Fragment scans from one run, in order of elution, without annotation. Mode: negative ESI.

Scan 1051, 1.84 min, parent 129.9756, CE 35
61.988; 100 | 57.701; 3 | 53.323; 3 | 94.877; 2 | 53.383; 2 | 51.659; 2

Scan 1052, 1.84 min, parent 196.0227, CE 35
160.842; 100 | 128.035; 78 | 61.988; 33 | 167.973; 15 | 108.121; 12 | 89.958; 12

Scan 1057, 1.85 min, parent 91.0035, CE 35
66.096; 100 | 51.268; 99 | 82.814; 97 | 80.728; 94 | 78.663; 93 | 60.387; 85 | 64.623; 85 | 64.896; 84 | 65.574; 83 | 66.529; 82 | 59.818; 79

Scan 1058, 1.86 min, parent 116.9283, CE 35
99.925; 100 | 116.928; 84 | 73.029; 6 | 53.530; 2

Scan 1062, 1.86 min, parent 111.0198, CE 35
111.020; 100 | 60.229; 43 | 74.182; 37

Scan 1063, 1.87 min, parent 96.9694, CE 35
78.959; 100 | 79.957; 52 | 67.045; 3 | 67.915; 3

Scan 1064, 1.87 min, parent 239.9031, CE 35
205.170; 100 | 107.867; 96 | 57.044; 95 | 186.004; 92 | 124.962; 86 | 76.087; 85

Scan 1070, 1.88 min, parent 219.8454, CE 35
173.543; 100 | 207.316; 82 | 219.845; 76 | 116.813; 67 | 157.678; 66 | 60.525; 63 | 81.827; 62 | 170.582; 62 | 50.097; 56

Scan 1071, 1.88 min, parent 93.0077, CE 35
73.611; 100 | 60.867; 94 | 80.664; 84 | 88.917; 81 | 61.274; 76 | 57.536; 74

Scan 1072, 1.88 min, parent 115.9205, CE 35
71.014; 100 | 106.580; 22 | 74.024; 22 | 61.394; 20 | 58.322; 19 | 72.390; 19 | 58.786; 18 | 59.128; 18 | 54.109; 18

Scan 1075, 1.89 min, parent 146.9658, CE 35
61.988; 100

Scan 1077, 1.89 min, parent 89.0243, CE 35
89.024; 100 | 52.650; 15

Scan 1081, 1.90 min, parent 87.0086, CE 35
87.008; 100 | 55.542; 74 | 53.241; 74 | 82.723; 67 | 58.060; 64

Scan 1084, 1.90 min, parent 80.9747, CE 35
50.136; 100 | 72.809; 90

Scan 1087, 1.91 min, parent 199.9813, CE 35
61.988; 100 | 162.839; 12 | 115.003; 8 | 164.836; 6 | 51.970; 6 | 189.010; 5 | 118.024; 5 | 153.930; 5 | 122.107; 5

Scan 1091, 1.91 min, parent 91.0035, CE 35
55.651; 100 | 65.093; 97 | 72.763; 95 | 79.303; 88 | 62.052; 83 | 58.635; 81

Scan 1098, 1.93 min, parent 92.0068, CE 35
64.096; 100 | 57.913; 88

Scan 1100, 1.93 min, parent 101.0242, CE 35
68.275; 100 | 97.657; 92 | 85.008; 79 | 52.628; 78 | 63.263; 77 | 59.049; 75 | 83.277; 72

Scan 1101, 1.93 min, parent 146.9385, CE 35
61.988; 100

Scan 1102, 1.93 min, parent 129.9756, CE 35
61.988; 100 | 83.203; 3 | 128.356; 3 | 99.443; 2 | 122.163; 2 | 64.143; 2 | 76.090; 2 | 100.197; 2 | 63.402; 2 | 94.652; 2 | 55.330; 2

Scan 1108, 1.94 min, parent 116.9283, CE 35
99.925; 100 | 116.928; 72 | 73.029; 6

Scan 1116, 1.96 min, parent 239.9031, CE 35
173.556; 100 | 154.435; 54 | 187.496; 54 | 62.494; 54 | 74.909; 53 | 106.717; 51 | 102.610; 51 | 122.230; 49 | 193.925; 48 | 74.146; 46 | 51.937; 45

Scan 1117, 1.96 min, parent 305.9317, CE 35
98.001; 100 | 126.948; 24 | 169.082; 18 | 182.841; 18 | 186.166; 18 | 292.258; 18 | 198.081; 18 | 228.771; 18 | 124.966; 17 | 188.166; 17

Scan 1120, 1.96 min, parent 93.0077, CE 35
60.053; 100 | 62.654; 94 | 66.463; 92 | 51.957; 88 | 91.058; 87 | 50.248; 86 | 60.750; 85

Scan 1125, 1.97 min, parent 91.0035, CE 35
56.649; 100 | 82.647; 96 | 79.401; 80

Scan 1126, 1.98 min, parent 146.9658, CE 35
61.988; 100

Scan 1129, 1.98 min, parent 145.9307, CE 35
61.988; 100 | 66.691; 39 | 84.326; 38 | 67.102; 37 | 69.701; 36 | 126.838; 35 | 54.055; 33

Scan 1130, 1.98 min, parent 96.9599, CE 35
96.960; 100 | 78.959; 76 | 79.957; 49 | 69.892; 3

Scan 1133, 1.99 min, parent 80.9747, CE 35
52.320; 100

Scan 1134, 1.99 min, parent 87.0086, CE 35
87.008; 100 | 52.384; 67 | 64.277; 67 | 59.769; 62

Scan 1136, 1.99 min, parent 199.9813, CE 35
61.988; 100 | 162.839; 11 | 164.836; 9 | 77.996; 7 | 194.098; 7 | 142.117; 7 | 67.904; 6

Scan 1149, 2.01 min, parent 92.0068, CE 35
58.069; 100 | 52.948; 96 | 74.795; 93 | 71.209; 88 | 86.254; 87

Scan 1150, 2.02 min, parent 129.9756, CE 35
61.988; 100 | 61.337; 3 | 61.341; 2 | 115.256; 2 | 94.688; 2

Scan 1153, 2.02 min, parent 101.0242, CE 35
54.721; 100 | 54.531; 97 | 68.516; 94 | 56.651; 86 | 92.159; 86 | 53.370; 85 | 56.369; 82 | 92.345; 81

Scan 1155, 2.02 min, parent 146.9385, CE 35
61.988; 100

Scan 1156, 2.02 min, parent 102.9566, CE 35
51.537; 100 | 86.012; 93 | 56.336; 92 | 86.489; 91 | 79.803; 89 | 76.731; 86 | 56.263; 86 | 58.814; 85 | 51.490; 82 | 54.091; 80 | 53.660; 74 | 56.894; 73

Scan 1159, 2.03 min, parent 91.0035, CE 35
55.168; 100 | 85.696; 97 | 73.781; 91 | 64.043; 90

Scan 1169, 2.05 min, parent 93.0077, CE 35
80.762; 100 | 88.169; 98 | 81.103; 96 | 74.130; 94 | 89.511; 85 | 61.639; 84 | 66.852; 81

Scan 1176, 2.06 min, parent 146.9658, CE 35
61.988; 100

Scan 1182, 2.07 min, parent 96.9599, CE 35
96.960; 100 | 78.959; 85 | 79.957; 53 | 64.889; 3 | 55.893; 3 | 51.919; 3

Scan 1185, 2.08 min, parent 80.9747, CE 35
56.488; 100 | 74.565; 92 | 55.788; 88 | 71.085; 85

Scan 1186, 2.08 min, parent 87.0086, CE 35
63.008; 100 | 54.072; 98 | 51.059; 93 | 76.957; 89

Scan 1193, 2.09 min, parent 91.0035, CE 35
56.294; 100 | 59.097; 96

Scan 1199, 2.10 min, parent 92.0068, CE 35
53.895; 100 | 90.019; 94 | 85.937; 89 | 78.022; 88 | 81.094; 82

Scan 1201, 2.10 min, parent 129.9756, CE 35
61.988; 100 | 73.255; 2

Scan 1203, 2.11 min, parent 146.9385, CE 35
61.988; 100

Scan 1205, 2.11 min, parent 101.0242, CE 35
87.057; 100 | 65.813; 95 | 77.834; 95 | 60.145; 91

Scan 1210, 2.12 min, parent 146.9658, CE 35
61.988; 100

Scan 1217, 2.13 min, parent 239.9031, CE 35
173.543; 100 | 61.988; 55 | 89.882; 50 | 54.108; 46 | 210.567; 45 | 71.211; 45 | 51.675; 44 | 233.512; 44 | 78.400; 44 | 86.902; 43 | 77.739; 43 | 61.339; 42 | 56.740; 41 | 54.118; 40

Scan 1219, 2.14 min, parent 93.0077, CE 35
52.003; 100 | 72.059; 93 | 63.157; 87 | 67.744; 85 | 54.419; 81 | 64.531; 81 | 82.554; 74 | 82.815; 74

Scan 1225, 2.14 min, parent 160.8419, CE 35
160.842; 100 | 150.000; 78 | 149.975; 66 | 150.006; 66 | 65.932; 61 | 81.084; 61 | 63.971; 58 | 71.013; 58 | 144.896; 53 | 127.167; 53

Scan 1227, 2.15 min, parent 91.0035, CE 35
80.590; 100 | 52.357; 93 | 59.357; 87 | 75.277; 85

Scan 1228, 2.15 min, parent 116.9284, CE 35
73.029; 100 | 99.925; 29 | 116.928; 24 | 99.008; 6

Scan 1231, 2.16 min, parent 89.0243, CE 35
89.024; 100 | 56.199; 17 | 70.015; 17 | 53.844; 15 | 76.972; 15

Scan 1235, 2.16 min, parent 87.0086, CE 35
59.044; 100 | 83.176; 94 | 61.122; 92 | 61.783; 90 | 50.760; 82

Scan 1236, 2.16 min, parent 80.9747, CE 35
58.441; 100 | 51.894; 98 | 51.917; 87 | 75.235; 76 | 52.211; 75

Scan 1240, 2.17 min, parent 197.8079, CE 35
61.988; 100 | 162.839; 75 | 160.842; 40 | 91.912; 31 | 197.808; 26 | 135.901; 18 | 108.935; 15 | 107.906; 13 | 70.070; 11 | 86.914; 10 | 193.877; 10

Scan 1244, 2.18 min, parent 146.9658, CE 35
61.988; 100 | 59.014; 3

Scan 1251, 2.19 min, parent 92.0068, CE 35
54.372; 100

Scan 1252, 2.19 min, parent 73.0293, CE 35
58.966; 100 | 51.784; 97 | 59.629; 97 | 64.767; 88 | 68.801; 81 | 59.265; 80

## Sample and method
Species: Vibrio cholerae
Mass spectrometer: Thermo Fusion Orbitrap
Study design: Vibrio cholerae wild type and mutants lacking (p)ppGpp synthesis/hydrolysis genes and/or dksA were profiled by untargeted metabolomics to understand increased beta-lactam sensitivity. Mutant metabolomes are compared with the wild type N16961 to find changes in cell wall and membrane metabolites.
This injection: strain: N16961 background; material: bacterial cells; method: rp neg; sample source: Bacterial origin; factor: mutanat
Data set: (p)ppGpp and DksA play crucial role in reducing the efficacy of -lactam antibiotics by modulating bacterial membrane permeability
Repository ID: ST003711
